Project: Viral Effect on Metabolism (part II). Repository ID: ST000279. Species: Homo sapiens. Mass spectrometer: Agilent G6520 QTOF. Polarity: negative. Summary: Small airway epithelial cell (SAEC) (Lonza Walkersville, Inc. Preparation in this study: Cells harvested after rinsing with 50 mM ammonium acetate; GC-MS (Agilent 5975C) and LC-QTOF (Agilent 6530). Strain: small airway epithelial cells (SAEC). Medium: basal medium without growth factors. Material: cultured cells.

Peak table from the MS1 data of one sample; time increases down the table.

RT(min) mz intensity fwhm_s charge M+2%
12.04 112.986 1.0e3 68 - -
12.04 418.248 9.4e2 9 - -
12.06 271.083 1.8e3 53 - -
12.06 435.282 1.5e3 38 - -
12.06 365.239 1.2e3 27 - -
12.08 470.255 2.2e3 52 - -
12.08 513.296 1.4e3 21 - -
12.08 449.290 1.4e3 25 1 -
12.08 502.250 1.3e3 64 - -
12.09 171.138 2.0e3 125 - -
12.09 531.286 1.1e3 34 - -
12.09 286.105 9.6e2 9 - -
12.09 706.995 9.3e2 73 - -
12.11 274.053 2.5e3 98 - -
12.11 261.058 1.3e3 23 - -
12.11 276.049 1.2e3 57 - -
12.13 308.097 1.5e3 6 - -
12.13 344.976 1.3e3 18 - -
12.13 444.244 1.1e3 31 - -
12.13 267.091 1.0e3 8 - -
12.14 94.981 2.2e3 60 - -
12.14 289.075 1.8e3 7 - -
12.14 488.275 1.5e3 10 - -
12.14 334.140 1.1e3 9 - -
12.14 494.966 9.4e2 61 - -
12.16 511.317 1.9e3 47 - -
12.16 235.181 1.7e3 88 - -
12.16 388.134 1.3e3 48 - -
12.16 232.918 1.3e3 23 - -
12.16 339.038 1.2e3 12 - -
12.16 261.126 1.1e3 54 - -
12.16 176.928 1.0e3 51 - -
12.16 499.271 9.4e2 12 - -
12.18 325.019 1.9e3 52 - -
12.18 173.957 1.4e3 50 - -
12.18 199.169 1.3e3 89 - -
12.18 217.006 1.1e3 13 - -
12.18 490.286 9.9e2 21 - -
12.19 136.937 2.3e3 63 - -
12.19 220.942 1.5e3 51 - -
12.19 503.280 1.4e3 26 - -
12.21 214.938 1.8e3 47 - -
12.21 472.253 1.6e3 70 - -
12.21 286.102 1.2e3 60 - -
12.21 238.900 1.2e3 22 - -
12.21 114.926 1.1e3 57 - -
12.21 474.261 1.1e3 22 - -
12.21 386.818 9.9e2 32 - -
12.23 201.025 2.3e3 28 - -
12.23 209.069 2.1e3 79 - -
12.23 517.286 1.4e3 43 - -
12.23 210.914 1.4e3 31 - -
12.24 192.957 1.3e3 34 - -
12.24 471.264 1.1e3 56 - -
12.24 637.339 9.1e2 15 - -
12.28 591.331 1.1e3 13 - -
12.28 497.277 1.0e3 74 - -
12.28 235.106 9.3e2 11 - -
12.29 162.959 1.1e3 18 - -
12.29 222.891 1.0e3 6 - -
12.29 307.017 9.8e2 8 - -
12.31 780.028 1.2e3 200 - -
12.31 196.992 1.1e3 24 - -
12.31 565.321 9.4e2 18 - -
12.31 248.051 9.3e2 13 - -
12.31 271.011 9.1e2 13 - -
12.34 262.072 1.1e3 43 - -
12.34 114.928 9.2e2 8 - -
12.36 444.240 9.4e2 9 - -
12.38 273.035 1.9e3 10 - -
12.38 366.843 1.3e3 40 - -
12.38 194.982 1.1e3 24 - -
12.38 232.923 1.1e3 20 - -
12.39 435.281 1.5e3 8 - -
12.39 258.920 1.2e3 53 - -
12.39 501.260 9.2e2 9 - -
12.41 260.880 2.3e3 42 - -
12.41 339.030 1.2e3 16 - -
12.43 261.128 9.9e2 9 - -
12.43 276.855 9.9e2 41 - -
12.44 448.267 1.4e3 39 - -
12.46 591.335 1.6e3 47 - -
12.46 269.045 1.4e3 17 - -
12.46 495.271 1.1e3 24 - -
12.48 326.851 2.9e3 37 - -
12.48 174.059 2.0e3 96 - -
12.48 180.998 1.9e3 11 - -
12.48 517.280 1.5e3 15 - -
12.48 236.862 1.5e3 34 - -
12.48 271.004 1.1e3 6 - -
12.48 637.338 1.1e3 8 - -
12.48 432.814 9.9e2 44 - -
12.48 505.268 9.1e2 9 - -
12.48 82.975 9.0e2 47 - -
12.49 132.936 2.2e3 54 - -
12.51 115.076 1.2e3 105 - -
12.51 134.972 1.2e3 29 - -
12.51 342.824 1.2e3 39 - -
12.51 983.996 1.2e3 69 - -
12.51 271.080 1.2e3 18 - -
